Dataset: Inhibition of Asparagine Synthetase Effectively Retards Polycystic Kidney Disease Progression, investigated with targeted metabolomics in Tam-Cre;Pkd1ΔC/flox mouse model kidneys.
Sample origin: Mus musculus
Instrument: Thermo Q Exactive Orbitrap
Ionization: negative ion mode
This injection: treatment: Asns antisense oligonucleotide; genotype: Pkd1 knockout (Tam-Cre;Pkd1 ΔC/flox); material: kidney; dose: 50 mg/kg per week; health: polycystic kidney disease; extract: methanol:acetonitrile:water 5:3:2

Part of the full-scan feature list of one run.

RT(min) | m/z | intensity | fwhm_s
0.61 | 161.046 | 1.2e6 | 2
0.61 | 173.009 | 1.2e6 | 5
0.61 | 87.009 | 9.7e5 | 2
0.61 | 135.895 | 9.6e5 | 3
0.61 | 256.949 | 8.6e5 | 2
0.61 | 254.951 | 7.3e5 | 1
0.61 | 241.060 | 7.3e5 | 2
0.61 | 89.024 | 3.6e7 | 1
0.61 | 128.035 | 7.6e6 | 1
0.61 | 187.072 | 3.7e6 | 1
0.61 | 218.035 | 3.1e6 | 2
0.61 | 136.892 | 2.8e6 | 2
0.61 | 173.057 | 1.1e6 | 1
0.61 | 654.124 | 8.1e5 | 1
0.61 | 388.001 | 7.6e5 | 1
0.61 | 237.989 | 7.5e5 | 2
0.61 | 152.002 | 7.0e5 | 1
0.61 | 306.076 | 1.4e8 | 1
0.61 | 404.053 | 3.2e6 | 2
0.61 | 338.066 | 2.6e6 | 2
0.61 | 613.160 | 2.4e6 | 1
0.61 | 489.143 | 1.9e6 | 1
0.61 | 307.075 | 1.4e6 | 1
0.61 | 304.061 | 1.3e6 | 2
0.61 | 272.089 | 1.1e6 | 2
0.61 | 189.040 | 8.6e5 | 1
0.61 | 221.067 | 7.3e5 | 1
0.62 | 664.118 | 3.2e6 | 1
0.62 | 254.982 | 3.3e6 | 1
0.62 | 167.021 | 1.1e6 | 1
0.62 | 228.064 | 9.4e5 | 2
0.62 | 166.018 | 7.8e5 | 2
0.64 | 286.003 | 5.2e6 | 1
0.64 | 214.049 | 2.2e7 | 2
0.64 | 179.056 | 1.5e7 | 2
0.64 | 239.077 | 1.3e7 | 2
0.64 | 215.033 | 5.4e6 | 1
0.64 | 225.062 | 4.3e6 | 2
0.64 | 471.151 | 2.7e6 | 1
0.64 | 292.072 | 2.7e6 | 1
0.64 | 126.003 | 2.2e6 | 1
0.64 | 431.091 | 1.5e6 | 1
0.64 | 320.092 | 1.5e6 | 1
0.64 | 339.063 | 1.4e6 | 1
0.64 | 254.088 | 1.3e6 | 1
0.64 | 561.112 | 9.6e5 | 1
0.64 | 354.072 | 7.6e5 | 1
0.65 | 346.056 | 3.9e7 | 1
0.65 | 242.080 | 1.8e7 | 2
0.65 | 471.070 | 6.5e6 | 1
0.65 | 74.025 | 5.3e6 | 1
0.65 | 331.128 | 3.6e6 | 1
0.65 | 603.159 | 3.4e6 | 1
0.65 | 88.040 | 2.8e6 | 1
0.65 | 728.173 | 1.5e6 | 1
0.65 | 316.117 | 4.2e7 | 2
0.65 | 381.110 | 3.3e7 | 2
0.65 | 302.101 | 1.9e7 | 2
0.65 | 249.022 | 5.4e6 | 2
0.65 | 145.062 | 5.3e6 | 2
0.65 | 638.213 | 4.0e6 | 1
0.65 | 506.125 | 3.4e6 | 2
0.65 | 573.220 | 2.7e6 | 1
0.65 | 145.963 | 2.2e6 | 2
0.65 | 763.228 | 2.2e6 | 1
0.65 | 631.140 | 1.9e6 | 2
0.65 | 559.204 | 1.7e6 | 2
0.65 | 345.143 | 1.4e6 | 2
0.65 | 402.165 | 1.3e6 | 2
0.65 | 130.051 | 1.3e6 | 1
0.65 | 83.025 | 1.2e6 | 4
0.65 | 165.019 | 1.1e6 | 1
0.65 | 304.071 | 9.6e5 | 2
0.65 | 895.316 | 9.1e5 | 1
0.65 | 365.115 | 7.8e5 | 1
0.65 | 108.012 | 7.2e5 | 2
0.66 | 124.007 | 7.7e7 | 2
0.66 | 217.048 | 9.7e6 | 1
0.66 | 662.102 | 9.2e6 | 1
0.66 | 306.086 | 8.0e6 | 1
0.66 | 540.054 | 1.7e6 | 1
0.66 | 787.116 | 1.5e6 | 1
0.66 | 919.205 | 1.5e6 | 1
0.66 | 118.051 | 1.3e6 | 1
0.66 | 161.046 | 7.0e5 | 2
0.66 | 181.072 | 5.6e7 | 1
0.66 | 74.025 | 4.2e6 | 1
0.66 | 227.077 | 1.1e6 | 1
0.66 | 327.141 | 7.5e5 | 1
0.66 | 373.149 | 7.4e5 | 1
0.66 | 116.047 | 7.1e5 | 1
0.66 | 88.040 | 4.1e6 | 2
0.66 | 387.165 | 3.2e6 | 1
0.66 | 314.092 | 2.5e6 | 1
0.66 | 176.093 | 7.8e5 | 1
0.67 | 371.137 | 9.0e6 | 1
0.67 | 132.012 | 3.9e6 | 1
0.67 | 245.012 | 2.3e6 | 1
0.67 | 145.963 | 2.0e6 | 2
0.67 | 154.062 | 1.9e6 | 1
0.67 | 112.986 | 2.9e7 | 1
0.67 | 189.034 | 4.8e6 | 1
0.67 | 157.037 | 2.8e6 | 1
0.67 | 155.046 | 9.1e5 | 1
0.67 | 114.056 | 7.1e5 | 1
0.68 | 243.062 | 8.5e6 | 1
0.68 | 456.796 | 7.0e6 | 1
0.68 | 128.035 | 6.6e6 | 1
0.68 | 458.794 | 6.5e6 | 1
0.68 | 178.051 | 5.9e6 | 1
0.68 | 68.996 | 5.6e6 | 1
0.68 | 130.087 | 3.4e6 | 1
0.68 | 212.002 | 3.1e6 | 1
0.68 | 267.074 | 3.0e6 | 1
0.68 | 218.103 | 3.0e6 | 1
0.68 | 378.886 | 2.9e6 | 1
0.68 | 376.870 | 2.7e6 | 1
0.68 | 158.082 | 2.7e6 | 1
0.68 | 180.067 | 2.7e6 | 1
0.68 | 204.067 | 2.6e6 | 1
0.68 | 160.062 | 2.5e6 | 1
0.68 | 178.067 | 2.5e6 | 1
0.68 | 99.008 | 2.5e6 | 1
0.68 | 404.193 | 2.4e6 | 1
0.68 | 454.798 | 2.4e6 | 1
0.68 | 187.098 | 2.3e6 | 1
0.68 | 151.026 | 2.1e6 | 1
0.68 | 460.792 | 2.0e6 | 1
0.68 | 188.093 | 1.9e6 | 1
0.68 | 116.072 | 1.9e6 | 1
0.68 | 144.067 | 1.9e6 | 1
0.68 | 185.075 | 1.8e6 | 1
0.68 | 129.019 | 1.7e6 | 1
0.68 | 383.114 | 1.7e6 | 1
0.68 | 137.036 | 1.6e6 | 1
0.68 | 320.092 | 1.5e6 | 1
0.68 | 172.098 | 1.5e6 | 1
0.68 | 253.093 | 1.4e6 | 1
0.68 | 380.884 | 1.4e6 | 1
0.68 | 259.130 | 1.3e6 | 1
0.68 | 391.571 | 1.3e6 | 1
0.68 | 135.031 | 1.3e6 | 1
0.68 | 228.081 | 1.1e6 | 1
0.68 | 199.997 | 9.3e5 | 1
0.68 | 78.919 | 8.6e5 | 2
0.68 | 295.065 | 8.5e5 | 1
0.68 | 239.115 | 8.3e5 | 1
0.68 | 320.032 | 8.1e5 | 1
0.68 | 190.051 | 7.9e5 | 1
0.68 | 141.017 | 2.2e7 | 1
0.68 | 173.009 | 4.6e6 | 1
0.68 | 242.065 | 2.0e6 | 1
0.68 | 205.035 | 1.9e6 | 1
0.68 | 326.111 | 1.4e6 | 1
0.68 | 312.095 | 1.4e6 | 1
0.68 | 342.141 | 1.3e6 | 1
0.68 | 142.999 | 9.7e5 | 1
0.68 | 228.049 | 9.5e5 | 1
0.68 | 111.009 | 8.6e5 | 1
0.68 | 212.090 | 8.2e5 | 1
0.68 | 71.014 | 8.0e5 | 1
0.69 | 179.056 | 2.0e6 | 2
0.69 | 206.010 | 1.7e6 | 2
0.69 | 398.120 | 9.7e5 | 2
0.69 | 100.934 | 7.3e5 | 2
0.69 | 130.944 | 7.2e5 | 2
0.70 | 469.029 | 5.6e6 | 2
0.70 | 291.007 | 5.5e6 | 3
0.70 | 373.010 | 4.9e6 | 2
0.70 | 551.032 | 3.1e6 | 2
0.70 | 455.014 | 2.9e6 | 2
0.70 | 209.004 | 2.2e6 | 6
0.70 | 537.017 | 1.7e6 | 2
0.70 | 633.035 | 1.5e6 | 2
0.70 | 345.016 | 1.1e6 | 6
0.70 | 276.992 | 1.1e6 | 2
0.70 | 358.995 | 1.1e6 | 2
0.70 | 619.020 | 1.0e6 | 1
0.70 | 715.038 | 8.1e5 | 2
0.70 | 440.998 | 7.9e5 | 1
0.70 | 701.023 | 7.1e5 | 1
0.70 | 305.023 | 1.5e7 | 6
0.70 | 387.026 | 1.1e7 | 3
0.70 | 145.963 | 2.1e6 | 14
0.70 | 634.994 | 1.1e6 | 2
0.70 | 552.991 | 1.5e6 | 5
0.70 | 731.012 | 8.2e5 | 2
0.71 | 141.017 | 6.6e7 | 2
0.71 | 127.001 | 1.4e7 | 3
0.71 | 485.003 | 4.2e6 | 5
0.71 | 567.006 | 3.0e6 | 5
0.71 | 470.988 | 1.8e6 | 5
0.71 | 649.009 | 1.7e6 | 2
0.71 | 746.987 | 7.4e5 | 5
0.71 | 388.984 | 2.3e6 | 5
0.71 | 650.968 | 7.0e5 | 5
0.72 | 156.991 | 6.2e6 | 2
0.72 | 112.986 | 1.3e6 | 5
0.72 | 568.965 | 9.2e5 | 5
0.72 | 664.983 | 1.3e6 | 5
